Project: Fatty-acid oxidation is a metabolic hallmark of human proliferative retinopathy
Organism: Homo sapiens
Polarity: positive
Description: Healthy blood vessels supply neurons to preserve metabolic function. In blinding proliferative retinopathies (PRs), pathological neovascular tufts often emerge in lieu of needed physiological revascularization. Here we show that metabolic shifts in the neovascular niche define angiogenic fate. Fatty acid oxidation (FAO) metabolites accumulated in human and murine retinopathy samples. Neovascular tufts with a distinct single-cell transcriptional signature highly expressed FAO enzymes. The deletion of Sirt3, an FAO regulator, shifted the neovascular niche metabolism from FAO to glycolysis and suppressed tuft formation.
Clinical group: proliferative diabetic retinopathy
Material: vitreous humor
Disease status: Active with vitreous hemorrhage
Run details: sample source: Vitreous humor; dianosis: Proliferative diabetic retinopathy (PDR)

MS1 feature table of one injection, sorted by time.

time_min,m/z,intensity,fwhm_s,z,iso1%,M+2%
1.64,540.159,1.7e5,4,-,-,-
1.64,496.421,1.5e5,3,-,-,-
1.64,656.226,1.4e5,3,1,47,-
1.64,666.368,1.4e5,4,-,-,-
1.64,700.572,1.1e5,4,1,49,-
1.64,73.715,1.1e5,3,-,-,-
1.64,607.391,1.0e5,4,-,-,-
1.64,503.108,9.6e4,4,-,-,-
1.64,73.827,9.3e4,3,-,-,-
1.65,638.336,4.9e5,4,1,34,-
1.65,123.079,4.3e5,4,-,-,-
1.65,488.394,3.6e5,5,1,34,-
1.65,429.089,2.1e5,8,1,31,-
1.65,582.207,1.2e5,4,-,-,-
1.65,482.405,1.0e5,77,-,-,-
1.65,628.195,1.4e6,3,1,44,31
1.65,85.076,7.9e5,2,-,-,-
1.65,430.381,2.2e5,4,1,33,-
1.65,468.390,1.9e5,3,-,-,-
1.65,72.702,1.2e5,3,-,-,-
1.65,394.347,1.1e5,4,-,-,-
1.66,554.176,8.8e5,3,1,35,25
1.66,355.070,7.2e5,6,-,-,-
1.66,447.347,6.3e5,5,1,28,-
1.66,659.287,4.1e5,4,1,32,-
1.66,519.139,3.6e5,5,1,36,21
1.66,433.331,2.7e5,5,-,-,-
1.66,356.069,1.8e5,5,-,-,-
1.66,462.146,1.4e5,5,-,-,-
1.66,357.067,1.3e5,5,-,-,-
1.66,502.410,1.1e5,6,-,-,-
1.66,248.059,1.0e5,5,-,-,-
1.66,163.112,1.0e5,6,-,-,-
1.67,419.315,1.0e6,4,1,27,-
1.67,372.100,8.3e5,5,1,10,15
1.67,70.810,4.9e5,4,-,-,-
1.67,682.363,4.5e5,4,1,38,-
1.67,70.810,2.1e5,4,-,-,-
1.67,224.063,2.1e5,6,-,-,-
1.67,409.183,1.9e5,5,-,-,-
1.67,299.062,1.8e5,6,-,-,-
1.67,537.149,1.4e5,3,-,-,-
1.67,436.342,1.1e5,3,-,-,-
1.68,223.063,1.5e6,5,1,7,8
1.68,445.120,1.4e6,6,1,25,21
1.68,371.315,4.6e5,5,1,23,-
1.68,71.086,3.5e5,5,-,-,-
1.68,581.242,1.1e5,4,-,-,-
1.69,297.082,8.4e5,5,-,-,-
1.69,531.274,5.0e5,5,1,37,-
1.69,429.373,4.1e5,6,1,20,-
1.69,190.071,3.7e5,4,-,-,-
1.69,247.133,3.1e5,5,-,-,-
1.69,463.130,2.5e5,4,-,-,-
1.69,113.132,2.1e5,6,-,-,-
1.69,99.117,2.0e5,5,-,-,-
1.69,377.268,1.9e5,5,-,-,-
1.69,474.379,1.8e5,6,-,-,-
1.69,167.055,1.8e5,4,-,-,-
1.69,431.179,1.7e5,4,-,-,-
1.69,298.082,1.5e5,5,-,-,-
1.69,688.499,1.1e5,3,-,-,-
1.69,413.266,1.1e5,5,-,-,-
1.69,356.279,1.0e5,4,-,-,-
1.69,322.078,9.9e4,6,-,-,-
1.69,261.149,9.8e4,3,-,-,-
1.70,377.229,8.3e5,4,1,17,-
1.70,561.488,2.3e5,5,1,51,-
1.70,399.347,1.4e5,5,-,-,-
1.70,489.312,1.2e5,4,-,-,-
1.70,459.266,1.1e5,2,-,-,-
1.70,465.430,1.1e5,5,-,-,-
1.70,299.079,9.9e4,3,-,-,-
1.70,490.374,9.6e4,5,-,-,-
1.71,420.332,1.1e6,5,1,23,-
1.71,263.237,7.6e5,6,-,-,-
1.71,403.232,7.3e5,4,1,22,-
1.71,329.159,4.4e5,4,-,-,-
1.71,313.274,4.1e5,6,1,24,-
1.71,619.491,4.0e5,4,1,44,-
1.71,595.493,3.1e5,4,1,39,-
1.71,490.308,2.5e5,3,-,-,-
1.71,579.499,2.5e5,4,-,-,-
1.71,495.263,2.0e5,2,-,-,-
1.71,518.339,1.9e5,3,-,-,-
1.71,409.201,1.8e5,4,-,-,-
1.71,282.221,1.7e5,5,-,-,-
1.71,557.456,1.5e5,5,-,-,-
1.71,437.435,1.2e5,3,-,-,-
1.71,483.368,1.0e5,5,-,-,-
1.71,407.388,1.0e5,3,-,-,-
1.71,286.253,9.8e4,4,-,-,-
1.71,551.467,9.3e4,4,-,-,-
1.72,577.483,7.7e5,4,1,38,-
1.72,575.467,4.0e5,4,1,38,-
1.72,617.475,3.7e5,4,1,37,-
1.72,469.389,3.4e5,3,-,-,-
1.72,462.209,3.2e5,5,1,31,-
1.72,559.472,2.9e5,5,1,42,-
1.72,395.388,2.1e5,5,-,-,-
1.72,405.373,1.9e5,6,-,-,-
1.72,361.222,1.9e5,5,-,-,-
1.72,403.305,1.8e5,4,-,-,-
1.72,423.383,1.7e5,5,-,-,-
1.72,245.226,1.7e5,6,-,-,-
1.72,495.404,1.7e5,5,-,-,-
1.72,97.101,1.6e5,12,-,-,-
1.72,449.362,1.5e5,6,-,-,-
1.72,389.269,1.4e5,4,-,-,-
1.72,391.357,1.4e5,5,-,-,-
1.72,325.310,1.3e5,6,-,-,-
1.72,481.425,1.3e5,4,-,-,-
1.72,433.368,1.1e5,4,-,-,-
1.72,563.428,1.1e5,3,-,-,-
1.72,437.362,1.1e5,6,-,-,-
1.72,573.451,1.1e5,4,-,-,-
1.72,259.154,9.8e4,3,-,-,-
1.72,584.263,1.2e6,4,-,-,-
1.72,299.139,9.2e5,4,1,21,-
1.72,788.287,4.0e5,4,1,49,-
1.72,353.341,3.9e5,4,1,26,-
1.72,381.336,2.3e5,5,-,-,-
1.72,467.373,2.0e5,6,-,-,-
1.72,491.372,1.9e5,7,-,-,-
1.72,421.367,1.8e5,7,-,-,-
1.72,435.347,1.8e5,7,-,-,-
1.72,465.357,1.7e5,7,-,-,-
1.72,493.388,1.6e5,7,-,-,-
1.72,523.436,1.5e5,6,-,-,-
1.72,593.478,1.5e5,4,-,-,-
1.72,607.252,1.4e5,3,-,-,-
1.72,632.437,1.4e5,3,-,-,-
1.72,403.357,1.2e5,4,-,-,-
1.72,505.425,1.2e5,4,-,-,-
1.72,315.253,1.1e5,3,-,-,-
1.72,660.338,1.1e5,3,-,-,-
1.72,365.341,9.5e4,4,-,-,-
1.72,345.257,9.5e4,3,-,-,-
1.72,317.268,9.4e4,2,-,-,-
1.73,299.258,1.6e6,6,1,17,-
1.73,585.271,1.5e6,4,1,35,-
1.73,251.047,1.3e6,4,1,11,-
1.73,556.275,1.2e6,4,1,31,-
1.73,489.212,8.9e5,4,1,28,-
1.73,668.255,5.9e5,4,1,31,-
1.73,233.190,2.4e5,16,-,-,-
1.73,519.404,2.2e5,6,-,-,-
1.73,439.378,2.1e5,5,-,-,-
1.73,91.054,1.8e5,5,-,-,-
1.73,337.144,1.8e5,4,-,-,-
1.73,369.125,1.7e5,2,-,-,-
1.73,323.294,1.6e5,6,-,-,-
1.73,604.405,1.6e5,2,-,-,-
1.73,407.352,1.5e5,6,-,-,-
1.73,264.240,1.4e5,5,-,-,-
1.73,477.394,1.4e5,6,-,-,-
1.73,393.336,1.3e5,5,-,-,-
1.73,539.430,1.1e5,4,-,-,-
1.73,475.378,1.1e5,5,-,-,-
1.74,171.138,1.4e6,5,1,10,-
1.74,190.050,1.0e6,5,1,9,-
1.74,287.222,9.4e5,4,1,17,-
1.74,304.248,8.8e5,4,1,14,-
1.74,467.228,8.6e5,4,1,27,-
1.74,313.143,3.5e5,4,-,-,-
1.74,475.297,3.3e5,3,-,-,-
1.74,285.242,3.0e5,6,-,-,-
1.74,546.233,2.6e5,4,1,28,-
1.74,259.190,2.5e5,5,-,-,-
1.74,596.234,2.4e5,3,-,-,-
1.74,121.028,1.9e5,5,-,-,-
1.74,512.285,1.9e5,4,-,-,-
1.74,253.253,1.8e5,7,-,-,-
1.74,407.315,1.4e5,5,-,-,-
1.74,441.321,1.2e5,5,-,-,-
1.74,453.357,1.2e5,4,-,-,-
1.74,351.289,1.2e5,5,-,-,-
1.74,367.321,1.1e5,4,-,-,-
1.74,549.451,1.1e5,5,-,-,-
1.74,423.347,9.5e4,4,-,-,-
1.74,149.230,9.3e4,2,-,-,-
1.75,223.096,1.1e6,5,1,11,-
1.75,289.237,7.3e5,4,1,18,-
1.75,311.294,7.0e5,4,1,20,-
1.75,343.154,4.9e5,4,1,23,-
1.75,283.263,4.9e5,5,-,-,-
1.75,521.420,4.7e5,6,1,36,-
1.75,301.141,3.1e5,4,-,-,-
1.75,294.206,2.6e5,4,-,-,-
1.75,293.175,2.2e5,12,-,-,-
1.75,379.321,1.6e5,8,-,-,-
1.75,351.326,1.6e5,4,-,-,-
1.75,265.253,1.5e5,8,-,-,-
1.75,503.409,1.5e5,6,-,-,-
1.75,511.194,1.4e5,3,-,-,-
1.75,317.115,1.3e5,4,-,-,-
1.75,236.114,1.2e5,4,-,-,-
1.75,409.331,1.2e5,4,-,-,-
1.75,267.268,9.8e4,4,-,-,-
1.76,321.166,1.3e6,4,1,15,10
